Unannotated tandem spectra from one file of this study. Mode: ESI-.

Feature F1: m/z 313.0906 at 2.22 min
M/Z	norm. int.
313.091	100

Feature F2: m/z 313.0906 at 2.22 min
M/Z	norm. int.
145.051	100
101.061	75
167.033	33
313.090	12

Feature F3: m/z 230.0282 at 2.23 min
M/Z	norm. int.
230.028	100

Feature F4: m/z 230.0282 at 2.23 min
M/Z	norm. int.
145.051	100
61.988	93
101.061	83
202.079	23

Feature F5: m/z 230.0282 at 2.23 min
M/Z	norm. int.
145.051	100
61.988	91
101.061	68
202.079	14

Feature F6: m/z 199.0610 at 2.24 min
M/Z	norm. int.
199.061	100
197.067	15

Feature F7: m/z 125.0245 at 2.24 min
M/Z	norm. int.
81.035	100
125.025	33

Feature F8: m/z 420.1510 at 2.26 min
M/Z	norm. int.
420.151	100

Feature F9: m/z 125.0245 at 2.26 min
M/Z	norm. int.
81.035	100
125.025	75

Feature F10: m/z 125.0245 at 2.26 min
M/Z	norm. int.
81.035	100
125.025	76

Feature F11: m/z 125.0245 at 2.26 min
M/Z	norm. int.
81.035	100
125.025	78

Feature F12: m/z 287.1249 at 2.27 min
M/Z	norm. int.
287.125	100

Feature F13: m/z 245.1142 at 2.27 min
M/Z	norm. int.
245.114	100

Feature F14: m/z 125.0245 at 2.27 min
M/Z	norm. int.
125.024	100

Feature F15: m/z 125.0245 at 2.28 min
M/Z	norm. int.
81.035	100
125.025	72

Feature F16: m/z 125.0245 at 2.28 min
M/Z	norm. int.
81.035	100
125.025	77

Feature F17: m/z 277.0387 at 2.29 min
M/Z	norm. int.
277.039	100
179.071	89
164.048	44
136.053	26
135.045	19

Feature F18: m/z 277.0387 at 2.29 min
M/Z	norm. int.
277.039	100
179.071	86

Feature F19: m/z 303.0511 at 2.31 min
M/Z	norm. int.
303.051	100

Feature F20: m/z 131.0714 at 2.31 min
M/Z	norm. int.
131.071	100

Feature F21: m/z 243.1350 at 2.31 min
M/Z	norm. int.
243.135	100

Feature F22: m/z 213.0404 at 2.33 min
M/Z	norm. int.
213.040	100

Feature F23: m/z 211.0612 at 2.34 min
M/Z	norm. int.
211.061	100
193.050	30

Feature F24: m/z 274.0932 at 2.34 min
M/Z	norm. int.
274.093	100

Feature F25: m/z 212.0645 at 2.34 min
M/Z	norm. int.
211.061	100
212.064	12

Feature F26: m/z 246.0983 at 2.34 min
M/Z	norm. int.
246.098	100
242.103	25

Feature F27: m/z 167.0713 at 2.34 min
M/Z	norm. int.
167.071	100
152.048	22

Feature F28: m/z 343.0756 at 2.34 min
M/Z	norm. int.
343.075	100
102.056	84
258.098	59
61.988	40
214.109	18
184.098	17
202.079	14

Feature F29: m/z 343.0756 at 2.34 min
M/Z	norm. int.
343.074	100
102.056	93
258.098	59
61.988	43
202.079	21
214.108	21
184.098	21
181.051	14

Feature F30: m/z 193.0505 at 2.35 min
M/Z	norm. int.
193.051	100
